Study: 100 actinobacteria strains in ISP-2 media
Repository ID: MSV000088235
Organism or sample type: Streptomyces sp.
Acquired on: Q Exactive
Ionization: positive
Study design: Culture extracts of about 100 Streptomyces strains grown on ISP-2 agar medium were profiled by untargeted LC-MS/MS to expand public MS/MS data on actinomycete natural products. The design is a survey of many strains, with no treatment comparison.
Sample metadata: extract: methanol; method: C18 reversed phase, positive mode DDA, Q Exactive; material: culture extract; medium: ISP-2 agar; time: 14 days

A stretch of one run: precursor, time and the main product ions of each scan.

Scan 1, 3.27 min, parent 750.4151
213.160 [999] | 185.165 [921] | 226.155 [308] | 341.218 [136] | 129.102 [98] | 231.171 [72] | 214.163 [68] | 537.339 [60] | 197.129 [55] | 344.254 [52] | 311.160 [44] | 186.168 [43] | 229.155 [37] | 169.134 [28] | 326.244 [24] | 132.102 [22] | 116.070 [21]

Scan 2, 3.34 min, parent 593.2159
452.174 [999] | 185.165 [209] | 213.160 [204] | 593.215 [191] | 363.143 [164] | 453.178 [140] | 114.055 [127] | 317.139 [96] | 345.133 [96] | 150.055 [69] | 397.130 [50] | 512.244 [45] | 116.070 [44] | 565.865 [39] | 212.038 [39] | 215.138 [39] | 345.150 [38] | 588.272 [38] | 132.102 [38] | 345.113 [36] | 459.655 [35] | 229.064 [33] | 292.717 [32] | 280.304 [32] | 313.194 [32] | 425.739 [31] | 184.785 [29] | 195.112 [28]

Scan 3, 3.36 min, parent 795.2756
795.275 [999] | 433.139 [367] | 749.270 [38] | 434.143 [37] | 777.264 [20] | 156.077 [20] | 491.135 [20] | 441.306 [17] | 387.134 [17] | 270.108 [12] | 110.071 [12] | 751.283 [10] | 389.149 [9] | 750.267 [8]

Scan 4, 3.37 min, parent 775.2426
363.144 [999] | 345.133 [448] | 180.066 [352] | 757.231 [269] | 317.138 [254] | 242.048 [226] | 592.185 [221] | 604.185 [209] | 622.195 [187] | 226.071 [161] | 260.058 [118] | 134.027 [111] | 364.147 [101] | 212.037 [101] | 327.123 [99] | 346.137 [92] | 301.144 [90] | 230.048 [84] | 136.076 [83] | 758.232 [81] | 150.055 [80] | 605.188 [72] | 196.060 [67] | 213.159 [66] | 498.179 [63] | 491.135 [54] | 593.188 [50] | 574.174 [50] | 185.165 [45] | 606.198 [44] | 623.198 [43] | 210.076 [43] | 214.053 [38] | 229.155 [38] | 422.128 [37] | 164.070 [33]

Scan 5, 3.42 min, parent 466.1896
136.043 [999] | 237.076 [522] | 209.081 [335] | 331.154 [212] | 118.032 [207] | 313.143 [174] | 447.294 [131] | 448.298 [55] | 238.079 [43] | 466.192 [41] | 269.154 [37] | 332.157 [28] | 314.147 [27] | 210.084 [27] | 134.027 [23] | 137.046 [23] | 157.013 [22] | 295.133 [20]

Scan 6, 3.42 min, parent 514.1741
136.043 [999] | 361.128 [733] | 379.139 [593] | 118.032 [182] | 514.173 [163] | 315.122 [113] | 333.133 [106] | 362.131 [90] | 380.142 [74] | 297.112 [49] | 269.117 [37] | 287.127 [33] | 255.101 [28] | 177.091 [26] | 343.117 [23] | 273.112 [23] | 137.046 [20] | 227.107 [20]

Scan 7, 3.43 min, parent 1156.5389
528.266 [999] | 229.155 [969] | 300.119 [765] | 401.167 [577] | 415.146 [482] | 288.082 [364] | 373.172 [356] | 344.182 [282] | 282.108 [222] | 397.135 [210] | 355.161 [181] | 643.292 [150] | 486.255 [127] | 514.251 [105] | 516.193 [102] | 503.209 [98] | 629.276 [91] | 185.092 [91] | 401.121 [85] | 529.271 [84] | 229.118 [81] | 383.156 [77] | 238.071 [74] | 213.087 [73] | 208.060 [69] | 748.238 [65] | 159.065 [63] | 301.122 [61] | 601.280 [58] | 342.202 [57] | 199.180 [57] | 510.256 [57] | 363.143 [54] | 403.109 [54] | 201.123 [52] | 109.028 [52]

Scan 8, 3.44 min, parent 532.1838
363.144 [999] | 345.133 [807] | 317.138 [449] | 497.147 [228] | 327.123 [112] | 364.147 [102] | 346.137 [99] | 479.137 [85] | 301.143 [55] | 461.127 [48] | 299.128 [43] | 397.131 [43] | 318.142 [38] | 361.128 [37] | 315.122 [37] | 303.123 [33] | 379.120 [26] | 498.152 [25] | 285.111 [23] | 133.086 [21]

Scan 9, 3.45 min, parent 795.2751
795.275 [999] | 433.139 [392] | 156.077 [45] | 417.094 [40] | 749.271 [33] | 434.142 [31] | 777.263 [26] | 110.071 [17] | 361.129 [15] | 387.133 [15] | 230.113 [12] | 270.109 [12] | 345.134 [12] | 213.159 [11] | 415.129 [11] | 298.104 [10] | 750.272 [10] | 401.121 [10] | 120.081 [8] | 316.114 [8]

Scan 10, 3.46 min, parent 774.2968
361.128 [999] | 379.139 [339] | 362.131 [107] | 380.142 [38] | 363.144 [23]

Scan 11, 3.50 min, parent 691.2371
363.144 [999] | 345.133 [552] | 620.179 [452] | 638.190 [424] | 317.138 [337] | 608.179 [272] | 258.043 [174] | 656.201 [165] | 327.123 [149] | 276.054 [138] | 214.071 [126] | 196.060 [120] | 364.147 [117] | 602.169 [116] | 300.170 [104] | 639.193 [90] | 621.182 [83] | 346.137 [77] | 498.178 [71] | 294.064 [70] | 301.143 [68] | 246.043 [67] | 590.170 [63] | 166.050 [58] | 609.182 [55] | 242.066 [51] | 178.050 [50] | 240.032 [47] | 385.125 [45] | 657.201 [44] | 303.122 [44] | 260.076 [41] | 592.183 [40] | 173.092 [40] | 318.142 [39] | 319.153 [35]

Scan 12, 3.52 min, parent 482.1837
347.149 [999] | 136.043 [982] | 482.184 [456] | 345.133 [374] | 251.133 [258] | 301.143 [214] | 363.144 [190] | 118.032 [185] | 346.137 [180] | 329.138 [173] | 381.136 [167] | 213.160 [155] | 185.165 [144] | 283.133 [143] | 145.065 [134] | 311.128 [126] | 317.138 [122] | 134.027 [118] | 285.148 [112] | 348.152 [110] | 440.173 [95] | 269.144 [94] | 255.101 [88] | 273.112 [71] | 156.060 [70] | 265.122 [68] | 364.147 [67] | 241.122 [67] | 217.086 [66] | 237.091 [63] | 441.177 [60] | 291.123 [58] | 213.091 [55] | 267.138 [52] | 252.137 [52] | 255.138 [51]
